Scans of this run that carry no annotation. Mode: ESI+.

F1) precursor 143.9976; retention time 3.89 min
1) 88.953 17
2) 97.957 34
3) 97.992 17
4) 100.991 16
5) 106.963 38
6) 110.975 13
7) 115.968 44
8) 122.021 14
9) 124.971 16
10) 127.966 22
11) 133.979 100
12) 134.973 15
13) 135.946 15
14) 138.951 14

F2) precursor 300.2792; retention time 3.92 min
1) 101.950 22
2) 140.143 100
3) 141.145 21
4) 171.125 21
5) 216.977 19
6) 221.077 20
7) 232.941 21
8) 233.902 26
9) 240.893 19
10) 260.913 31
11) 264.227 20
12) 264.931 20
13) 269.915 33
14) 291.898 20

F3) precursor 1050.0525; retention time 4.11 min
1) 126.057 14
2) 129.053 100
3) 140.061 15
4) 681.298 9
5) 797.650 8
6) 803.794 17
7) 804.663 11
8) 826.585 14
9) 830.262 33
10) 887.687 10
11) 910.689 18
12) 911.687 21
13) 943.636 16
14) 944.009 9

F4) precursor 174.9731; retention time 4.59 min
1) 106.961 19
2) 109.952 16
3) 120.953 23
4) 122.948 50
5) 133.979 18
6) 138.952 89
7) 140.958 60
8) 150.957 21
9) 152.965 17
10) 156.961 80
11) 158.969 100
12) 158.995 18
13) 163.969 23
14) 174.975 49

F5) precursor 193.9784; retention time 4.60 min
1) 110.975 18
2) 116.929 22
3) 122.950 27
4) 138.952 23
5) 140.030 19
6) 150.955 21
7) 152.958 19
8) 157.977 22
9) 158.972 40
10) 159.970 23
11) 168.968 17
12) 169.979 18
13) 176.980 100
14) 188.969 18

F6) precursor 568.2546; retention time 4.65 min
1) 137.062 16
2) 173.022 12
3) 193.127 14
4) 231.174 25
5) 249.185 11
6) 260.054 16
7) 277.179 100
8) 278.184 52
9) 351.216 77
10) 352.222 22
11) 364.211 14
12) 383.246 22
13) 384.233 17
14) 385.242 15

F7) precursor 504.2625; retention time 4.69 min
1) 109.106 2
2) 144.015 3
3) 162.024 3
4) 175.983 2
5) 239.164 3
6) 412.278 3
7) 435.425 3
8) 442.300 2
9) 459.039 4
10) 463.304 3
11) 478.288 3
12) 486.263 6
13) 488.293 3
14) 504.264 100

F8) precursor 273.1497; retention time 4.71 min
1) 105.069 41
2) 107.085 93
3) 113.986 27
4) 131.998 30
5) 133.099 28
6) 168.014 25
7) 198.080 29
8) 206.111 43
9) 215.122 28
10) 217.760 24
11) 222.136 61
12) 235.125 31
13) 244.130 100
14) 253.139 54

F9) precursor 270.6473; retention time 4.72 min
1) 91.054 34
2) 105.070 60
3) 113.984 48
4) 117.995 32
5) 147.119 34
6) 174.082 38
7) 197.110 51
8) 204.054 33
9) 204.132 33
10) 212.956 37
11) 244.130 100
12) 253.136 75
13) 255.099 32
14) 264.187 33

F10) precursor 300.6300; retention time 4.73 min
1) 146.110 52
2) 172.950 59
3) 184.074 81
4) 199.095 52
5) 203.091 100
6) 218.895 71
7) 225.099 57
8) 235.136 66
9) 253.134 54
10) 256.136 52
11) 260.971 67
12) 264.138 52
13) 264.902 52
14) 283.908 56

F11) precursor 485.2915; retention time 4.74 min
1) 217.179 50
2) 319.238 45
3) 337.254 80
4) 382.858 46
5) 384.675 46
6) 389.353 52
7) 393.046 48
8) 396.862 51
9) 401.893 56
10) 412.283 100
11) 420.342 46
12) 429.044 54
13) 430.296 49
14) 442.337 59

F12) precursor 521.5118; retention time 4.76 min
1) 385.874 15
2) 386.476 44
3) 386.856 17
4) 424.475 21
5) 431.827 21
6) 441.287 17
7) 442.488 16
8) 451.491 29
9) 456.207 15
10) 480.495 42
11) 481.029 15
12) 498.497 16
13) 507.494 100
14) 507.996 15

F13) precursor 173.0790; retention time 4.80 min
1) 106.967 20
2) 115.967 39
3) 116.930 31
4) 117.932 19
5) 120.952 17
6) 121.030 17
7) 133.018 19
8) 133.981 23
9) 136.943 20
10) 138.952 44
11) 152.958 23
12) 153.968 20
13) 156.963 100
14) 157.963 19

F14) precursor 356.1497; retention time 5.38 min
1) 98.973 20
2) 131.002 22
3) 147.029 50
4) 156.036 77
5) 158.997 27
6) 191.041 22
7) 194.097 38
8) 228.059 53
9) 237.061 31
10) 275.122 100
11) 276.890 19
12) 293.056 52
13) 311.063 22
14) 356.150 39

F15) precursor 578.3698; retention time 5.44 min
1) 104.107 51
2) 132.099 21
3) 177.091 19
4) 201.139 16
5) 313.156 18
6) 502.544 21
7) 512.817 16
8) 525.285 19
9) 560.352 28
10) 560.364 20
11) 562.362 18
12) 575.445 18
13) 576.365 24
14) 578.371 100

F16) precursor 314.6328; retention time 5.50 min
1) 104.105 26
2) 123.081 31
3) 136.932 89
4) 154.942 44
5) 179.142 100
6) 210.974 26
7) 269.123 26
8) 271.108 25
9) 277.901 27
10) 278.899 26
11) 281.896 26
12) 289.119 70
13) 295.917 25
14) 296.922 26

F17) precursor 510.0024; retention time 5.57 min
1) 304.968 71
2) 340.104 73
3) 368.979 67
4) 418.862 70
5) 431.327 100
6) 434.056 77
7) 442.482 71
8) 451.489 86
9) 456.552 73
10) 482.839 70
11) 507.241 84
12) 507.498 88
13) 508.255 100
14) 508.310 69

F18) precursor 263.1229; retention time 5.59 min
1) 109.042 27
2) 110.029 23
3) 118.028 27
4) 131.002 100
5) 147.031 45
6) 156.039 27
7) 157.955 23
8) 158.992 30
9) 162.959 23
10) 171.923 20
11) 183.949 25
12) 191.943 22
13) 202.932 29
14) 203.024 23

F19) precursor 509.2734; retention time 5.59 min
1) 109.102 15
2) 156.032 15
3) 183.173 14
4) 204.059 17
5) 249.073 14
6) 284.882 13
7) 307.148 13
8) 370.885 21
9) 386.476 14
10) 424.822 20
11) 453.843 14
12) 467.331 14
13) 480.309 14
14) 509.274 100

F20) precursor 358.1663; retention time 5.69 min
1) 131.000 37
2) 147.030 41
3) 156.038 96
4) 158.999 26
5) 165.044 26
6) 228.057 31
7) 237.065 32
8) 243.212 41
9) 277.138 100
10) 293.058 23
11) 311.065 34
12) 317.175 22
13) 335.183 31
14) 358.168 69

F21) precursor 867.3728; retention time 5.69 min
1) 107.964 3
2) 334.137 3
3) 358.176 4
4) 437.188 4
5) 438.202 5
6) 453.167 100
7) 453.240 4
8) 454.172 18
9) 455.167 20
10) 613.314 3
11) 628.673 3
12) 697.969 4
13) 700.648 4
14) 714.236 3

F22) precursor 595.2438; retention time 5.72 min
1) 124.989 11
2) 177.013 16
3) 185.011 11
4) 217.039 14
5) 227.023 13
6) 237.033 11
7) 275.043 25
8) 293.055 100
9) 311.066 42
10) 313.150 40
11) 331.158 45
12) 420.889 12
13) 549.236 12
14) 554.752 11

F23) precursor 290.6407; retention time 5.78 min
1) 104.108 76
2) 112.991 33
3) 125.002 85
4) 136.933 27
5) 162.948 63
6) 166.063 37
7) 180.956 28
8) 181.029 84
9) 181.129 28
10) 184.075 100
11) 192.959 39
12) 205.055 34
13) 229.989 29
14) 240.099 91

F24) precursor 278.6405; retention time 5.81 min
1) 91.053 24
2) 98.975 61
3) 119.018 23
4) 131.001 97
5) 147.032 41
6) 149.013 46
7) 156.036 100
8) 158.998 30
9) 165.046 21
10) 191.019 22
11) 203.023 27
12) 212.918 22
13) 217.040 27
14) 251.088 25

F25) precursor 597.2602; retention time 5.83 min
1) 158.996 31
2) 160.009 21
3) 177.008 56
4) 197.019 18
5) 215.025 20
6) 220.020 28
7) 275.042 59
8) 293.057 68
9) 294.060 33
10) 304.107 19
11) 315.164 100
12) 316.164 63
13) 551.258 29
14) 553.276 21

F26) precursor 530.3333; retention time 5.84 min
1) 104.104 36
2) 231.176 41
3) 241.187 100
4) 259.222 46
5) 286.247 37
6) 315.169 38
7) 332.121 37
8) 386.120 46
9) 411.037 38
10) 443.150 45
11) 451.247 38
12) 451.984 41
13) 495.266 44
14) 504.458 36

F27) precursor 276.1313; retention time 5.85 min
1) 104.106 37
2) 107.087 26
3) 125.029 26
4) 131.001 100
5) 141.054 28
6) 147.030 35
7) 149.011 42
8) 156.037 80
9) 167.041 27
10) 184.072 42
11) 191.020 34
12) 194.100 26
13) 234.935 34
14) 245.034 26

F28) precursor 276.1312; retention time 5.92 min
1) 97.029 47
2) 102.016 25
3) 119.087 24
4) 131.002 100
5) 141.080 26
6) 147.032 41
7) 149.012 58
8) 156.038 24
9) 157.037 26
10) 170.995 40
11) 191.022 31
12) 198.913 37
13) 230.938 30
14) 252.945 33

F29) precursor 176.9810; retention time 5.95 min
1) 116.930 21
2) 120.954 29
3) 122.948 35
4) 138.949 47
5) 138.967 24
6) 139.964 21
7) 140.960 32
8) 140.983 24
9) 141.958 29
10) 158.969 100
11) 159.085 21
12) 168.963 21
13) 174.980 31
14) 176.979 45

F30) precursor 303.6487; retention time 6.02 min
1) 104.106 15
2) 124.999 32
3) 162.945 19
4) 166.063 12
5) 180.958 16
6) 181.025 20
7) 184.074 100
8) 221.101 12
9) 228.978 12
10) 240.101 45
11) 241.104 11
12) 244.918 10
13) 249.082 10
14) 265.103 12

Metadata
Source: Acropora yongei
MS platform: maXis
Preparation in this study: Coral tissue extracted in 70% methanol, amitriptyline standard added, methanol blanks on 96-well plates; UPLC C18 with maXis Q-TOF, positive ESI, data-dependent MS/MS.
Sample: extract: 70% methanol; method: C18 UPLC, positive ESI, maXis Q-TOF; material: coral tissue extract
Project: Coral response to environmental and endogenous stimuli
